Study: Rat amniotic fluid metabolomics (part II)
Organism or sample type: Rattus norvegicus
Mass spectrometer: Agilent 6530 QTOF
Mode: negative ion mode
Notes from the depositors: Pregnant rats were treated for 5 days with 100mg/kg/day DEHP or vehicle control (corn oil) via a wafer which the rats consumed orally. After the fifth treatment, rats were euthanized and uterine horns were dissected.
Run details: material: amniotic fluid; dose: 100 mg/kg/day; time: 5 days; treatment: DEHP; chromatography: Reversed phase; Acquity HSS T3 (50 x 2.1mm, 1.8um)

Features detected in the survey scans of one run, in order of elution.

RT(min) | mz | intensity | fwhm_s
21.67 | 172.870 | 9.4e2 | 4
21.68 | 217.952 | 9.4e2 | 7
21.68 | 446.903 | 9.3e2 | 11
21.68 | 316.949 | 8.7e2 | 16
21.68 | 659.145 | 1.3e3 | 4
21.69 | 218.962 | 2.5e3 | 3
21.70 | 440.888 | 1.7e3 | 107
21.70 | 482.882 | 1.0e3 | 5
21.71 | 397.238 | 1.6e3 | 4
21.71 | 299.153 | 1.1e3 | 3
21.71 | 246.887 | 9.9e2 | 32
21.71 | 149.992 | 9.5e2 | 4
21.71 | 121.903 | 9.0e2 | 5
21.72 | 281.864 | 1.3e3 | 30
21.73 | 482.877 | 1.1e3 | 19
21.73 | 446.908 | 8.6e2 | 3
21.74 | 383.229 | 1.5e3 | 2
21.74 | 285.244 | 1.1e3 | 4
21.76 | 319.227 | 2.0e3 | 3
21.77 | 329.128 | 4.0e3 | 4
21.77 | 397.114 | 2.2e3 | 3
21.77 | 318.069 | 2.1e3 | 3
21.77 | 299.145 | 1.9e3 | 3
21.77 | 586.314 | 1.8e3 | 4
21.77 | 295.227 | 1.5e3 | 15
21.77 | 184.912 | 1.4e3 | 10
21.77 | 309.161 | 9.1e2 | 13
21.77 | 335.144 | 8.8e2 | 4
21.78 | 328.099 | 2.5e3 | 4
21.78 | 267.157 | 2.1e3 | 5
21.78 | 155.001 | 1.3e3 | 23
21.78 | 465.103 | 1.0e3 | 4
21.78 | 347.099 | 9.4e2 | 3
21.78 | 562.315 | 2.4e3 | 4
21.80 | 284.225 | 1.5e3 | 3
21.80 | 455.318 | 1.1e3 | 2
21.80 | 498.263 | 9.1e2 | 4
21.81 | 366.212 | 2.0e3 | 4
21.81 | 383.254 | 1.5e3 | 6
21.81 | 410.269 | 9.5e2 | 3
21.82 | 243.196 | 3.1e3 | 5
21.82 | 285.241 | 2.9e3 | 3
21.82 | 446.906 | 9.2e2 | 5
21.83 | 235.171 | 1.6e3 | 3
21.83 | 299.152 | 1.5e3 | 14
21.83 | 188.902 | 1.1e3 | 7
21.83 | 528.287 | 3.0e3 | 8
21.83 | 215.870 | 1.4e3 | 5
21.84 | 378.917 | 1.9e3 | 125
21.84 | 606.301 | 1.9e3 | 7
21.84 | 530.283 | 1.2e3 | 4
21.84 | 179.055 | 1.1e3 | 47
21.84 | 219.847 | 9.4e2 | 24
21.85 | 269.212 | 1.8e3 | 6
21.85 | 365.141 | 1.3e3 | 18
21.85 | 264.160 | 1.1e3 | 9
21.85 | 279.615 | 9.2e2 | 13
21.85 | 298.239 | 8.9e2 | 12
21.86 | 450.263 | 2.0e3 | 3
21.86 | 446.902 | 1.0e3 | 5
21.87 | 285.244 | 2.4e3 | 4
21.87 | 414.889 | 9.6e2 | 53
21.87 | 371.244 | 8.5e2 | 4
21.87 | 316.948 | 8.4e2 | 3
21.88 | 293.211 | 3.0e3 | 4
21.88 | 117.929 | 3.2e3 | 113
21.89 | 621.320 | 3.0e3 | 3
21.89 | 429.298 | 1.6e3 | 3
21.89 | 475.306 | 1.3e3 | 4
21.90 | 316.944 | 8.8e2 | 6
21.91 | 540.323 | 1.4e3 | 8
21.91 | 215.872 | 1.1e3 | 8
21.92 | 529.289 | 8.6e2 | 8
21.93 | 102.951 | 3.3e3 | 11
21.93 | 249.148 | 1.1e3 | 4
21.93 | 217.865 | 1.0e3 | 25
21.93 | 238.931 | 9.0e2 | 11
21.93 | 184.913 | 1.3e3 | 25
21.93 | 284.877 | 1.1e3 | 19
21.93 | 249.150 | 9.8e2 | 4
21.93 | 390.861 | 9.5e2 | 3
21.93 | 182.898 | 8.6e2 | 4
21.93 | 154.898 | 8.6e2 | 7
21.94 | 300.898 | 1.2e3 | 6
21.95 | 477.319 | 1.6e3 | 2
21.95 | 554.306 | 1.4e3 | 4
21.95 | 431.315 | 1.2e3 | 3
21.95 | 632.318 | 1.1e3 | 4
21.95 | 463.327 | 8.9e2 | 6
21.96 | 279.867 | 1.4e3 | 71
21.96 | 271.835 | 1.2e3 | 13
21.96 | 246.888 | 1.1e3 | 13
21.97 | 146.926 | 2.6e3 | 12
21.97 | 383.238 | 1.7e3 | 4
21.97 | 269.840 | 1.4e3 | 24
21.97 | 309.168 | 1.3e3 | 9
21.97 | 280.624 | 1.0e3 | 14
21.98 | 578.301 | 4.0e3 | 3
21.98 | 656.318 | 2.2e3 | 3
21.98 | 476.279 | 1.9e3 | 3
21.98 | 612.330 | 2.9e3 | 3
22.00 | 102.946 | 2.7e3 | 13
22.00 | 592.270 | 1.5e3 | 3
22.00 | 155.003 | 1.3e3 | 39
22.01 | 207.836 | 2.8e3 | 36
22.01 | 148.935 | 9.6e2 | 9
22.01 | 502.144 | 9.3e2 | 3
22.02 | 369.241 | 1.7e3 | 13
22.02 | 508.874 | 1.2e3 | 63
22.03 | 235.858 | 1.3e3 | 95
22.03 | 313.240 | 9.4e2 | 4
22.04 | 365.230 | 1.7e3 | 5
22.05 | 271.837 | 1.2e3 | 10
22.06 | 269.212 | 3.1e3 | 4
22.06 | 281.864 | 9.9e2 | 11
22.08 | 203.886 | 1.6e3 | 56
22.08 | 622.287 | 1.3e3 | 3
22.08 | 280.621 | 1.2e3 | 7
22.08 | 694.288 | 1.6e3 | 3
22.08 | 700.303 | 1.5e3 | 2
22.08 | 386.198 | 1.4e3 | 3
22.08 | 650.274 | 1.3e3 | 3
22.08 | 357.216 | 1.3e3 | 6
22.08 | 818.593 | 1.2e3 | 3
22.08 | 243.890 | 1.2e3 | 9
22.08 | 153.868 | 1.1e3 | 35
22.08 | 211.918 | 1.1e3 | 25
22.08 | 776.246 | 9.8e2 | 4
22.09 | 718.287 | 3.8e3 | 4
22.09 | 335.234 | 3.7e3 | 7
22.09 | 674.275 | 3.2e3 | 4
22.09 | 842.591 | 3.1e3 | 3
22.09 | 646.290 | 3.0e3 | 4
22.09 | 724.305 | 2.6e3 | 4
22.09 | 602.302 | 2.5e3 | 4
22.09 | 786.273 | 1.9e3 | 4
22.09 | 387.216 | 1.7e3 | 2
22.09 | 680.317 | 1.3e3 | 2
22.09 | 528.310 | 1.2e3 | 4
22.09 | 708.257 | 1.1e3 | 4
22.09 | 854.263 | 1.1e3 | 4
22.09 | 333.219 | 9.9e2 | 7
22.09 | 382.185 | 9.5e2 | 3
22.09 | 742.273 | 8.6e2 | 3
22.10 | 660.261 | 3.6e3 | 4
22.10 | 792.289 | 1.1e3 | 3
22.10 | 714.276 | 1.1e3 | 4
22.10 | 162.932 | 1.1e3 | 39
22.11 | 568.265 | 3.8e3 | 3
22.11 | 592.270 | 2.7e3 | 6
22.11 | 636.259 | 2.3e3 | 4
22.11 | 600.204 | 1.9e3 | 4
22.11 | 630.237 | 1.5e3 | 3
22.11 | 582.235 | 1.4e3 | 3
22.11 | 624.206 | 1.4e3 | 3
22.12 | 592.265 | 3.0e3 | 4
22.12 | 273.186 | 2.2e3 | 3
22.12 | 502.147 | 1.9e3 | 10
22.12 | 301.264 | 1.7e3 | 4
22.12 | 558.240 | 1.3e3 | 3
22.12 | 654.235 | 1.2e3 | 3
22.12 | 509.334 | 1.2e3 | 4
22.13 | 429.217 | 1.8e3 | 8
22.13 | 295.225 | 1.1e3 | 4
22.13 | 794.588 | 9.9e2 | 3
22.13 | 608.319 | 3.8e3 | 3
22.13 | 132.938 | 3.2e3 | 53
22.13 | 443.244 | 1.6e3 | 4
22.13 | 670.288 | 1.5e3 | 4
22.13 | 626.271 | 1.2e3 | 3
22.13 | 598.289 | 1.2e3 | 3
22.13 | 676.301 | 1.1e3 | 3
22.13 | 738.273 | 8.7e2 | 3
22.14 | 271.834 | 1.2e3 | 10
22.15 | 233.861 | 1.8e3 | 33
22.16 | 383.253 | 2.0e3 | 7
22.16 | 497.204 | 9.2e2 | 7
22.17 | 309.173 | 1.8e3 | 22
22.17 | 213.185 | 1.5e3 | 4
22.17 | 184.908 | 1.1e3 | 3
22.17 | 435.236 | 1.0e3 | 8
22.18 | 175.958 | 1.2e3 | 11
22.18 | 164.837 | 1.1e3 | 49
22.18 | 368.891 | 9.0e2 | 11
22.18 | 294.886 | 8.5e2 | 7
22.18 | 117.026 | 8.4e2 | 40
22.18 | 257.212 | 1.3e3 | 3
22.20 | 361.202 | 9.9e2 | 7
22.21 | 102.950 | 3.5e3 | 5
22.21 | 198.931 | 1.7e3 | 106
22.21 | 502.155 | 1.5e3 | 2
22.21 | 284.876 | 9.9e2 | 7
22.21 | 125.874 | 9.9e2 | 43
22.22 | 131.047 | 2.2e3 | 42
22.23 | 260.908 | 1.1e3 | 19
22.23 | 218.960 | 8.6e2 | 34
22.23 | 215.869 | 1.3e3 | 18
22.25 | 160.842 | 2.5e3 | 45
22.25 | 243.890 | 1.0e3 | 5
22.25 | 481.320 | 1.0e3 | 5
